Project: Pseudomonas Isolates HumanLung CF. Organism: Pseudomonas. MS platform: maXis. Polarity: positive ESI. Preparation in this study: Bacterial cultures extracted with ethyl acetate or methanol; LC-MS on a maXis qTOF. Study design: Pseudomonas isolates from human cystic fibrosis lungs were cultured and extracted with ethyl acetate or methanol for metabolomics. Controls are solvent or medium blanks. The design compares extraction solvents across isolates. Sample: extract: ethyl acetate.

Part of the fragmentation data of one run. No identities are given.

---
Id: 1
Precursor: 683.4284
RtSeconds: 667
data:
  683.431: 1000
  681.490: 61
  681.431: 45
  681.200: 45
  663.451: 85
  660.704: 51
  615.344: 48
  591.078: 47
  553.346: 57
  425.977: 49
  401.340: 57
  273.110: 50
  256.965: 47
  247.213: 47
  226.949: 58
  217.113: 49
  155.065: 44
  138.837: 48

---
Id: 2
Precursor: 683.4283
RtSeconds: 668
data:
  683.432: 1000
  681.413: 212
  680.281: 59
  679.539: 66
  651.449: 70
  619.533: 57
  614.343: 55
  567.898: 64
  538.502: 61
  447.300: 58
  381.141: 91
  331.103: 63
  250.178: 55
  243.126: 58
  237.141: 57
  226.940: 83
  179.118: 63
  95.047: 55

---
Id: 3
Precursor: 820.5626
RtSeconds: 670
data:
  820.564: 1000
  818.654: 63
  818.531: 77
  817.513: 78
  816.522: 163
  579.528: 100
  578.521: 246
  577.517: 639
  577.172: 52
  430.919: 60
  362.926: 102
  313.268: 80
  266.039: 85
  244.169: 52
  239.240: 79
  236.985: 56
  226.949: 74
  146.987: 55

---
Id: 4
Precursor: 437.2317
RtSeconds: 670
data:
  437.236: 1000
  435.338: 58
  435.248: 78
  434.301: 55
  416.151: 56
  405.096: 65
  401.217: 56
  390.261: 65
  371.899: 50
  370.270: 49
  368.094: 71
  320.862: 54
  290.082: 63
  244.135: 81
  220.902: 50
  165.111: 55
  150.027: 60
  149.023: 54

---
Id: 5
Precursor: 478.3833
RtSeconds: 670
data:
  476.479: 1000
  475.800: 289
  475.314: 422
  460.281: 409
  442.261: 554
  441.299: 434
  432.193: 277
  336.326: 314
  307.184: 283
  292.265: 302
  285.139: 396
  279.203: 352
  266.252: 283
  264.162: 321
  196.816: 308
  171.132: 264
  158.967: 314
  141.158: 396

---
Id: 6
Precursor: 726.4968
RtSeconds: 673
data:
  726.500: 1000
  724.500: 154
  724.483: 182
  686.432: 311
  685.439: 208
  590.527: 148
  589.524: 299
  585.485: 197
  565.500: 157
  564.504: 171
  563.497: 419
  427.222: 148
  315.121: 134
  313.273: 157
  306.151: 134
  243.948: 168
  164.007: 410
  120.968: 245

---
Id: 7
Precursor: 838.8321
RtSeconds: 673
data:
  838.843: 78
  835.591: 91
  703.860: 82
  702.862: 212
  697.482: 102
  683.184: 82
  612.416: 99
  578.520: 104
  566.886: 160
  423.345: 116
  362.921: 188
  266.041: 1000
  265.159: 102
  256.043: 81
  248.030: 218
  239.793: 85
  226.951: 329
  158.964: 116

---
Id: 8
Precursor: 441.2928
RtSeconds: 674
data:
  441.298: 1000
  439.296: 125
  439.237: 69
  438.240: 69
  417.243: 93
  397.483: 83
  389.998: 69
  381.957: 61
  357.980: 67
  303.154: 61
  275.116: 70
  265.966: 82
  264.932: 69
  260.312: 80
  236.988: 66
  145.088: 109
  142.937: 74
  129.982: 74

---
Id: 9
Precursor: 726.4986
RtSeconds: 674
data:
  726.503: 1000
  724.506: 182
  723.503: 239
  722.513: 187
  686.436: 404
  685.430: 389
  657.358: 165
  589.510: 185
  586.535: 138
  563.506: 197
  469.949: 167
  352.913: 128
  298.114: 130
  239.239: 165
  164.007: 574
  120.966: 234
  107.089: 140
  95.093: 143

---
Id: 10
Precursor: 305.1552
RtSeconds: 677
data:
  305.158: 1000
  303.135: 105
  303.104: 96
  289.825: 37
  252.041: 38
  241.209: 53
  231.085: 52
  215.971: 48
  214.861: 56
  196.030: 40
  195.184: 31
  129.068: 38
  116.907: 34
  84.071: 34
  51.952: 43

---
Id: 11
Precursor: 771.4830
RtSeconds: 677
data:
  771.489: 1000
  769.526: 86
  769.485: 121
  767.533: 91
  715.393: 89
  702.860: 93
  566.895: 133
  498.895: 146
  469.931: 133
  431.911: 80
  430.914: 101
  370.273: 81
  362.925: 176
  226.953: 218
  226.886: 80
  195.005: 178
  147.123: 72
  108.079: 72

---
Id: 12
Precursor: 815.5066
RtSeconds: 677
data:
  815.512: 1000
  813.691: 113
  782.647: 100
  750.495: 184
  749.490: 382
  748.482: 320
  732.335: 102
  610.916: 122
  577.517: 496
  474.933: 118
  472.061: 96
  447.258: 107
  362.951: 113
  266.037: 178
  265.963: 131
  226.956: 149
  200.955: 100
  109.099: 100

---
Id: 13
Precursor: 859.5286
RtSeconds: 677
data:
  859.537: 1000
  845.489: 120
  794.497: 110
  791.483: 96
  736.919: 82
  681.423: 82
  585.793: 84
  556.852: 82
  456.856: 89
  455.312: 105
  443.319: 82
  441.296: 369
  270.978: 130
  270.011: 129
  266.044: 86
  265.969: 120
  226.957: 225
  45.034: 110

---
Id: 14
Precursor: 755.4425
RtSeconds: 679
data:
  713.384: 143
  712.380: 516
  711.380: 1000
  710.383: 359
  695.351: 78

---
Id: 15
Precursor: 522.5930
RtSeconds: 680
data:
  522.596: 1000
  497.582: 102
  485.368: 86
  485.289: 193
  480.332: 91
  468.260: 91
  455.301: 191
  428.247: 108
  409.009: 91
  406.920: 87
  399.151: 76
  320.958: 80
  270.240: 100
  184.888: 82
  171.851: 84
  161.096: 93
  126.030: 76
  108.086: 86

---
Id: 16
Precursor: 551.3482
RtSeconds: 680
data:
  551.355: 1000
  549.366: 90
  519.321: 90
  504.431: 86
  481.264: 171
  442.294: 75
  408.177: 75
  348.137: 96
  297.283: 83
  283.257: 82
  276.163: 78
  268.284: 113
  239.845: 80
  238.163: 85
  171.065: 90
  169.087: 91
  164.131: 75
  58.965: 83

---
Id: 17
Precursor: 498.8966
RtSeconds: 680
data:
  497.307: 142
  497.265: 166
  497.220: 105
  496.827: 94
  496.326: 157
  495.591: 107
  463.783: 111
  463.287: 107
  458.954: 94
  455.308: 170
  362.932: 268
  338.288: 98
  311.824: 96
  301.096: 105
  289.686: 105
  235.139: 107
  226.953: 1000
  158.020: 102

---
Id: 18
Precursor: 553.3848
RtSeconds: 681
data:
  553.387: 330
  551.818: 59
  551.705: 58
  551.628: 177
  551.355: 1000
  551.239: 62
  550.625: 269
  419.245: 69
  415.019: 67
  398.841: 59
  313.184: 178
  291.895: 70
  287.143: 57
  285.307: 66
  272.151: 58
  269.247: 81
  199.095: 107
  189.073: 64

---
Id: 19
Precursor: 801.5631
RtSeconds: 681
data:
  801.568: 1000
  799.478: 186
  737.508: 78
  735.106: 83
  729.476: 92
  668.886: 87
  495.445: 78
  472.121: 105
  470.929: 94
  393.901: 92
  379.333: 90
  358.952: 94
  301.110: 92
  293.123: 90
  292.919: 82
  227.213: 98
  158.967: 80
  137.103: 96

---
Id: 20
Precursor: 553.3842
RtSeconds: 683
data:
  553.384: 1000
  551.829: 85
  551.629: 191
  551.353: 879
  550.629: 221
  515.403: 100
  485.334: 100
  482.301: 97
  465.246: 77
  408.278: 97
  314.179: 189
  313.186: 114
  312.309: 89
  311.290: 172
  306.148: 78
  275.106: 91
  173.080: 133
  88.866: 75

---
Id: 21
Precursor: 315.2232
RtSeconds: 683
data:
  313.266: 742
  313.218: 1000
  313.164: 742
  312.872: 935
  296.286: 613
  294.972: 661
  291.932: 839
  269.185: 645
  257.184: 710
  219.966: 807
  206.095: 758
  202.960: 726
  196.797: 726
  178.211: 871
  175.062: 661
  116.907: 613
  95.943: 822
  91.911: 807

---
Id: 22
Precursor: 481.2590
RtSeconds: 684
data:
  481.262: 1000
  479.437: 53
  479.331: 59
  479.250: 104
  479.203: 56
  474.276: 59
  450.229: 51
  443.382: 55
  443.307: 60
  442.292: 95
  441.293: 280
  411.221: 61
  378.113: 51
  353.380: 71
  331.175: 60
  301.894: 51
  242.248: 58
  189.204: 50

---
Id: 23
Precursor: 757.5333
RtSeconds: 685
data:
  757.543: 568
  755.454: 82
  754.526: 67
  753.521: 57
  715.381: 58
  714.387: 194
  713.382: 611
  712.379: 1000
  711.367: 79
  698.337: 55
  696.343: 71
  590.517: 59
  505.347: 65
  490.880: 57
  226.953: 68
  184.071: 94
  146.982: 90
  121.083: 55

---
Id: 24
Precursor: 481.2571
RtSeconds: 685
data:
  481.260: 1000
  479.248: 53
  478.285: 67
  477.486: 49
  474.302: 53
  462.440: 51
  442.296: 60
  441.297: 184
  441.118: 51
  391.185: 48
  365.020: 48
  301.148: 55
  259.118: 48
  256.264: 67
  244.272: 53
  228.237: 55
  135.000: 47
  128.084: 53

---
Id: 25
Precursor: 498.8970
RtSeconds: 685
data:
  497.330: 133
  496.836: 85
  496.240: 141
  495.565: 129
  495.303: 79
  479.974: 91
  458.946: 141
  429.322: 83
  362.925: 174
  271.275: 79
  227.957: 120
  226.951: 1000
  184.975: 85
  182.120: 83
  158.963: 242
  151.112: 113
  148.014: 83
  130.157: 111

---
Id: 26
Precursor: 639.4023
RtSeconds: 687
data:
  639.408: 1000
  637.421: 51
  607.041: 49
  570.311: 59
  569.316: 67
  559.829: 45
  437.195: 49
  431.916: 70
  414.254: 47
  407.177: 50
  363.927: 68
  362.923: 64
  279.150: 48
  246.119: 44
  212.074: 50
  158.962: 71
  122.096: 52
  102.060: 45

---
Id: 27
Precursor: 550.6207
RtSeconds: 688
data:
  550.626: 1000
  548.811: 259
  548.378: 189
  547.449: 189
  540.134: 185
  508.555: 182
  503.245: 209
  482.257: 458
  481.263: 492
  466.236: 205
  314.185: 185
  313.181: 377
  311.290: 178
  309.986: 205
  265.966: 192
  239.082: 175
  191.078: 172
  178.054: 192

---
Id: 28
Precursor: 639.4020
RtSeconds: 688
data:
  639.406: 1000
  637.543: 62
  597.821: 54
  570.320: 48
  569.324: 131
  534.346: 48
  526.287: 47
  437.208: 49
  362.927: 54
  325.925: 46
  300.024: 53
  282.277: 44
  270.977: 47
  234.916: 46
  180.120: 44
  173.077: 44
  133.084: 46
  122.097: 49

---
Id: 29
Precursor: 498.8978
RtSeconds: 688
data:
  497.375: 113
  497.276: 113
  496.236: 76
  463.289: 76
  458.964: 127
  457.340: 71
  455.315: 170
  447.325: 78
  430.325: 74
  362.921: 108
  333.119: 87
  305.852: 92
  294.937: 203
  261.279: 82
  261.169: 71
  226.950: 1000
  175.025: 86
  158.963: 193

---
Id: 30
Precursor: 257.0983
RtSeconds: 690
data:
  257.099: 1000
  255.188: 112
  240.156: 46
  191.904: 52
  191.028: 57
  189.086: 59
  175.059: 54
  174.204: 44
  171.924: 43
  151.100: 42
  146.046: 46
  134.089: 53
  132.080: 46
  130.999: 46
  123.088: 45

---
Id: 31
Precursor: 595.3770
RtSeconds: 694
data:
  595.381: 1000
  593.445: 78
  568.334: 63
  547.281: 115
  530.466: 62
  530.379: 68
  528.292: 79
  526.288: 66
  525.290: 201
  482.886: 65
  457.830: 60
  391.909: 65
  360.295: 60
  349.173: 63
  325.066: 65
  317.343: 60
  271.163: 93
  226.957: 63

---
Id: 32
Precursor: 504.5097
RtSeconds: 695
data:
  504.512: 1000
  502.357: 166
  501.394: 180
  463.231: 180
  459.299: 177
  437.238: 293
  331.139: 205
  328.681: 170
  320.865: 163
  317.116: 163
  304.225: 180
  289.692: 184
  289.195: 163
  265.963: 413
  229.974: 163
  215.089: 194
  199.100: 159
  178.120: 170

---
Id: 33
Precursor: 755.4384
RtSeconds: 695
data:
  752.519: 47
  714.388: 58
  713.383: 164
  712.382: 453
  711.379: 1000
  710.383: 334
  709.379: 42
  694.347: 45

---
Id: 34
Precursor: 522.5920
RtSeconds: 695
data:
  522.595: 1000
  520.434: 77
  502.655: 81
  475.409: 70
  472.801: 96
  456.431: 78
  443.349: 69
  438.240: 88
  436.219: 70
  435.384: 72
  367.320: 70
  330.087: 80
  308.237: 91
  284.286: 78
  270.314: 91
  258.245: 78
  227.201: 77
  108.086: 78

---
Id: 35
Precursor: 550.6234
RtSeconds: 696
data:
  550.625: 1000
  548.159: 158
  509.539: 145
  508.560: 229
  481.305: 145
  481.259: 320
  480.302: 182
  452.466: 175
  431.734: 141
  412.300: 178
  303.134: 162
  287.142: 145
  245.112: 178
  226.951: 145
  218.935: 148
  171.070: 195
  130.992: 151
  107.963: 141

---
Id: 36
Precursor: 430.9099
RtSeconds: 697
data:
  429.318: 195
  429.285: 116
  429.180: 122
  428.351: 93
  412.280: 65
  371.159: 83
  363.965: 104
  362.960: 65
  326.371: 73
  313.295: 70
  244.076: 77
  231.105: 72
  229.734: 72
  226.952: 1000
  221.972: 65
  165.101: 64
  158.969: 352
  156.982: 85

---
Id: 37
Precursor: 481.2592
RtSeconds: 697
data:
  481.264: 1000
  479.243: 92
  478.491: 87
  478.290: 57
  444.763: 51
  442.302: 111
  441.297: 329
  399.195: 77
  397.139: 70
  391.776: 87
  389.225: 69
  326.087: 66
  296.194: 51
  295.020: 66
  271.157: 58
  239.824: 51
  176.063: 53
  133.013: 67

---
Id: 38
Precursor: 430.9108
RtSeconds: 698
data:
  429.320: 247
  429.169: 116
  428.320: 73
  428.219: 117
  416.265: 66
  415.255: 93
  345.156: 74
  275.169: 73
  264.178: 77
  255.239: 71
  255.014: 91
  226.952: 1000
  198.832: 71
  158.965: 326
  158.013: 77
  149.092: 77
  134.087: 63
  133.084: 65

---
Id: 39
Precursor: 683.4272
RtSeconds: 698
data:
  683.433: 1000
  680.426: 53
  671.040: 57
  649.461: 47
  615.341: 67
  613.920: 47
  531.229: 47
  435.222: 55
  383.144: 79
  370.864: 50
  340.980: 50
  305.150: 51
  283.265: 59
  266.197: 54
  199.098: 89
  147.118: 59
  127.073: 46
  125.134: 56

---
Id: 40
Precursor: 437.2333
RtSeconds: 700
data:
  437.236: 1000
  435.214: 60
  434.193: 55
  392.887: 79
  375.322: 57
  372.202: 70
  329.394: 52
  320.139: 63
  317.978: 60
  301.974: 57
  300.969: 60
  279.094: 70
  277.289: 52
  253.269: 55
  188.991: 74
  165.849: 89
  138.933: 53
  57.912: 60

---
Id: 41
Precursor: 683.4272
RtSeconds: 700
data:
  683.435: 1000
  681.529: 85
  681.466: 122
  681.418: 90
  667.647: 60
  613.346: 67
  604.442: 55
  574.094: 66
  498.906: 58
  425.781: 60
  402.218: 59
  383.135: 59
  381.138: 64
  348.802: 61
  341.032: 68
  278.938: 66
  273.057: 57
  255.233: 57

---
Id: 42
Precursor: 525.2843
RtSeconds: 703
data:
  525.288: 945
  523.600: 539
  523.351: 115
  522.594: 1000
  522.214: 92
  483.348: 117
  481.562: 92
  480.513: 418
  431.721: 87
  390.265: 82
  379.209: 87
  345.406: 83
  333.210: 98
  292.156: 92
  228.237: 103
  205.040: 94
  134.098: 87
  122.098: 92

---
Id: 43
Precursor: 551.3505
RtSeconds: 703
data:
  551.357: 1000
  549.475: 75
  497.870: 71
  485.289: 70
  482.262: 120
  481.264: 295
  455.322: 84
  443.818: 67
  425.218: 113
  375.213: 66
  333.940: 82
  311.293: 130
  270.281: 156
  267.028: 81
  228.102: 77
  223.069: 67
  135.005: 68
  118.908: 91

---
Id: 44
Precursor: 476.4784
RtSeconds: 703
data:
  476.482: 1000
  474.788: 67
  474.438: 59
  473.343: 93
  450.828: 66
  432.097: 63
  342.712: 59
  339.050: 70
  315.033: 60
  297.242: 66
  270.981: 60
  270.060: 61
  256.269: 71
  250.216: 63
  226.957: 57
  135.005: 271
  133.980: 63
  132.996: 66

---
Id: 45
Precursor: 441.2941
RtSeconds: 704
data:
  441.297: 1000
  439.790: 48
  439.338: 90
  439.240: 157
  438.806: 41
  438.238: 241
  395.213: 71
  376.003: 51
  372.969: 40
  372.167: 46
  363.755: 45
  317.081: 46
  313.097: 51
  301.075: 40
  256.955: 42
  186.051: 46
  144.076: 57
  127.035: 42

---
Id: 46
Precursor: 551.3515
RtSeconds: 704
data:
  551.353: 1000
  549.808: 78
  549.486: 87
  549.330: 80
  508.591: 78
  489.448: 83
  482.260: 118
  481.263: 161
  370.202: 73
  314.090: 95
  311.294: 301
  298.303: 80
  270.278: 153
  209.042: 93
  205.105: 90
  188.103: 83
  156.080: 75
  136.112: 69

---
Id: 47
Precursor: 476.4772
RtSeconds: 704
data:
  476.482: 1000
  474.349: 185
  473.417: 93
  473.345: 68
  468.897: 90
  459.266: 71
  411.157: 78
  393.399: 73
  378.903: 95
  338.138: 73
  289.181: 68
  271.131: 68
  270.977: 180
  256.268: 117
  216.928: 70
  211.222: 83
  197.973: 90
  135.002: 134

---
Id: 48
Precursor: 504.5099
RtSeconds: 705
data:
  504.512: 1000
  502.496: 341
  502.347: 74
  468.298: 72
  460.200: 82
  459.219: 98
  438.235: 75
  437.234: 116
  431.845: 77
  421.215: 77
  400.236: 72
  295.204: 89
  184.907: 92
  171.062: 87
  171.041: 111
  170.979: 84
  155.033: 89
  133.086: 89

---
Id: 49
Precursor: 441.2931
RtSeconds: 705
data:
  441.295: 1000
  439.740: 49
  439.236: 89
  438.786: 53
  438.240: 73
  438.177: 72
  437.856: 48
  424.221: 48
  399.098: 51
  396.420: 52
  371.155: 49
  315.149: 46
  311.188: 69
  310.305: 47
  309.043: 46
  299.162: 52
  275.110: 77
  232.977: 53

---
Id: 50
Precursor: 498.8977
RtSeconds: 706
data:
  497.252: 115
  495.572: 92
  490.849: 69
  463.282: 77
  459.807: 72
  458.941: 70
  455.317: 90
  430.917: 72
  428.728: 81
  362.926: 222
  357.325: 72
  294.939: 129
  273.132: 72
  227.951: 165
  226.952: 1000
  192.836: 87
  160.030: 67
  158.964: 214

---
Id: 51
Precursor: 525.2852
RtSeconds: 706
data:
  525.288: 1000
  523.597: 494
  523.230: 78
  522.809: 83
  522.598: 794
  522.307: 80
  481.518: 194
  480.514: 545
  468.793: 116
  455.313: 101
  454.239: 80
  437.165: 83
  282.801: 78
  276.156: 98
  261.133: 75
  256.265: 106
  196.147: 75
  135.097: 80

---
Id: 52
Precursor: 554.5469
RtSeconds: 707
data:
  554.547: 1000
  552.626: 123
  552.357: 344
  551.836: 117
  551.633: 139
  551.353: 350
  426.170: 77
  372.353: 91
  312.296: 111
  311.297: 411
  298.314: 115
  297.276: 86
  270.279: 323
  245.115: 77
  226.958: 126
  216.919: 86
  185.102: 88
  136.012: 82

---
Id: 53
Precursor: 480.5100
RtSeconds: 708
data:
  480.514: 1000
  478.306: 21
  477.481: 29
  477.315: 19
  477.282: 22
  456.499: 19
  450.289: 21
  442.305: 31
  441.353: 50
  441.300: 73
  353.103: 18
  304.809: 22
  293.229: 19
  284.300: 22
  257.263: 34
  256.262: 135
  242.283: 19
  228.229: 59

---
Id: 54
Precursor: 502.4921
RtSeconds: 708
data:
  502.497: 1000
  500.765: 84
  500.293: 65
  499.252: 111
  496.819: 65
  477.293: 80
  476.980: 83
  474.888: 73
  461.196: 69
  437.241: 176
  436.235: 84
  434.201: 63
  375.241: 77
  363.100: 66
  340.330: 63
  333.123: 62
  226.950: 164
  159.967: 61

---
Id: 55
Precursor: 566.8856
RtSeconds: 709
data:
  565.326: 195
  564.352: 104
  522.562: 215
  502.507: 108
  498.921: 177
  475.743: 122
  466.230: 104
  455.306: 119
  430.913: 363
  427.918: 111
  379.298: 104
  362.925: 692
  328.181: 104
  311.292: 208
  294.937: 190
  226.952: 1000
  178.113: 111
  158.967: 321

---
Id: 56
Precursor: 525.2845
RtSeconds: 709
data:
  525.287: 1000
  523.596: 370
  523.253: 64
  522.594: 574
  522.323: 59
  521.246: 72
  482.514: 151
  481.516: 486
  480.513: 841
  437.158: 62
  375.275: 65
  343.125: 60
  325.964: 72
  323.941: 81
  270.314: 59
  270.286: 81
  256.961: 60
  226.117: 64

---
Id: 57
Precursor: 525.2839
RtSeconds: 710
data:
  525.288: 1000
  523.599: 465
  523.309: 150
  522.720: 122
  522.594: 874
  518.829: 94
  483.347: 94
  482.526: 189
  481.520: 369
  480.515: 814
  455.314: 82
  441.266: 108
  437.138: 101
  305.157: 87
  227.196: 87
  226.953: 84
  184.890: 93
  161.125: 94

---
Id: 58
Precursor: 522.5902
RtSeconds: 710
data:
  519.804: 60
  481.517: 168
  480.514: 1000
  480.407: 60
  457.317: 71
  455.313: 67
  432.008: 66
  417.045: 51
  320.860: 54
  284.297: 53
  262.877: 54
  256.261: 49
  228.220: 49
  221.143: 54
  199.093: 47
  162.908: 48
  138.137: 62
  122.096: 65

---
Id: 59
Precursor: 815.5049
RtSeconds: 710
data:
  815.510: 1000
  749.679: 85
  749.482: 104
  748.492: 271
  743.417: 85
  678.899: 100
  615.390: 90
  510.007: 92
  498.889: 90
  474.951: 135
  469.920: 92
  339.256: 95
  336.937: 88
  271.981: 85
  251.203: 83
  226.960: 204
  167.977: 88
  122.103: 92

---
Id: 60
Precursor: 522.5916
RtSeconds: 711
data:
  522.592: 770
  520.328: 89
  519.271: 78
  481.517: 195
  481.328: 76
  480.512: 1000
  480.167: 65
  388.879: 61
  348.127: 61
  313.239: 61
  301.259: 61
  298.355: 61
  272.272: 61
  271.318: 111
  256.262: 98
  177.058: 78
  172.037: 76
  102.095: 62

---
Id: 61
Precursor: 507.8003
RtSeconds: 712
data:
  507.801: 817
  506.284: 235
  505.519: 784
  505.331: 394
  504.510: 1000
  504.457: 296
  492.466: 225
  480.513: 305
  469.328: 230
  437.238: 521
  404.768: 211
  372.283: 235
  353.852: 197
  304.334: 230
  300.990: 225
  254.245: 296
  181.952: 192
  133.086: 263

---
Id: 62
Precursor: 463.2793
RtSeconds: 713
data:
  461.270: 711
  461.156: 1000
  460.500: 598
  460.279: 598
  417.894: 526
  403.268: 484
  401.309: 495
  395.123: 557
  393.203: 639
  392.931: 516
  325.275: 474
  293.171: 516
  281.032: 505
  249.069: 577
  226.949: 526
  139.072: 567
  134.998: 453
  126.988: 474

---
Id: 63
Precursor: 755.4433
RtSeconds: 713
data:
  752.518: 56
  714.391: 50
  713.386: 155
  712.382: 523
  711.381: 1000
  710.381: 413
  695.347: 58

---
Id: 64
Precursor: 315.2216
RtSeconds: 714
data:
  315.225: 1000
  313.212: 121
  313.171: 87
  273.048: 119
  258.178: 81
  255.169: 89
  245.106: 89
  243.083: 92
  226.740: 94
  209.037: 87
  175.070: 105
  143.926: 78
  129.107: 125
  122.099: 110

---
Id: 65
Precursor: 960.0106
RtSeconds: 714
data:
  949.601: 62
  892.515: 53
  826.679: 47
  672.386: 51
  608.887: 51
  570.947: 52
  556.206: 50
  521.554: 47
  482.520: 138
  481.516: 332
  480.513: 1000
  472.723: 50
  430.916: 49
  307.124: 47
  294.941: 58
  226.952: 56
  135.005: 51
  45.000: 59

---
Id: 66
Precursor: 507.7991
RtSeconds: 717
data:
  507.801: 196
  505.512: 820
  505.352: 122
  505.315: 172
  505.247: 100
  504.511: 1000
  493.334: 110
  480.513: 218
  450.820: 122
  442.308: 134
  437.232: 387
  425.179: 110
  378.268: 110
  372.950: 127
  301.031: 146
  270.279: 129
  255.932: 112
  226.949: 179

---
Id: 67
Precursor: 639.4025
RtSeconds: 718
data:
  639.408: 1000
  637.536: 38
  637.406: 42
  636.363: 37
  622.650: 47
  591.325: 34
  570.316: 36
  569.306: 108
  515.475: 36
  362.928: 56
  336.921: 46
  311.297: 34
  265.957: 34
  226.949: 35
  211.069: 39
  122.098: 62
  106.949: 34
  85.079: 39

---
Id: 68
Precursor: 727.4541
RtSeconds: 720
data:
  727.462: 1000
  725.571: 52
  725.412: 50
  725.013: 45
  723.506: 46
  699.618: 47
  688.443: 47
  686.445: 115
  685.434: 195
  683.448: 46
  591.518: 55
  590.529: 119
  589.515: 308
  563.501: 56
  538.014: 47
  430.908: 50
  226.951: 65
  164.006: 101

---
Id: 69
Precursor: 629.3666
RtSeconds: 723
data:
  629.371: 1000
  627.371: 182
  609.785: 77
  609.411: 57
  569.203: 55
  502.342: 57
  449.309: 65
  360.367: 58
  287.155: 55
  215.159: 70
  213.086: 69
  177.131: 63
  156.011: 69
  152.114: 62
  152.065: 61
  148.111: 58
  146.067: 58
  81.021: 79

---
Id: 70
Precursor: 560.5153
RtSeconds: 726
data:
  560.519: 1000
  558.492: 158
  557.318: 151
  546.384: 148
  529.289: 151
  455.309: 178
  438.410: 154
  357.901: 175
  354.896: 151
  298.176: 208
  285.935: 175
  262.086: 161
  258.110: 168
  226.951: 168
  218.919: 148
  216.925: 198
  158.967: 158
  129.987: 161

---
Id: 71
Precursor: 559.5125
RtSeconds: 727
data:
  559.516: 1000
  557.468: 67
  557.387: 103
  557.330: 89
  557.251: 83
  556.557: 86
  542.254: 61
  516.546: 59
  428.169: 61
  335.258: 67
  313.298: 74
  284.927: 57
  271.275: 66
  261.115: 58
  256.955: 57
  226.953: 116
  171.148: 66
  158.960: 56

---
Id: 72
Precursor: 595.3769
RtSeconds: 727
data:
  595.383: 1000
  593.383: 77
  592.332: 132
  561.807: 69
  547.306: 75
  526.292: 67
  525.287: 71
  405.164: 109
  391.929: 94
  332.172: 65
  323.931: 74
  314.306: 83
  273.139: 83
  268.757: 78
  226.952: 97
  217.104: 69
  209.074: 65
  200.955: 67

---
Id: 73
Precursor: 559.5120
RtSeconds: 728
data:
  559.518: 1000
  557.325: 63
  556.824: 37
  556.552: 74
  556.281: 33
  516.520: 33
  515.325: 45
  489.071: 31
  482.266: 31
  430.922: 33
  363.942: 34
  354.902: 59
  333.178: 30
  313.302: 51
  287.149: 37
  281.172: 38
  261.166: 37
  226.950: 60

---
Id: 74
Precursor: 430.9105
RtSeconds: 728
data:
  429.317: 210
  429.284: 131
  429.239: 95
  429.211: 71
  429.169: 65
  428.229: 74
  343.170: 73
  331.690: 68
  327.198: 66
  294.952: 66
  287.941: 73
  227.961: 133
  226.951: 1000
  182.833: 60
  173.075: 87
  158.963: 204
  156.987: 87
  133.091: 60
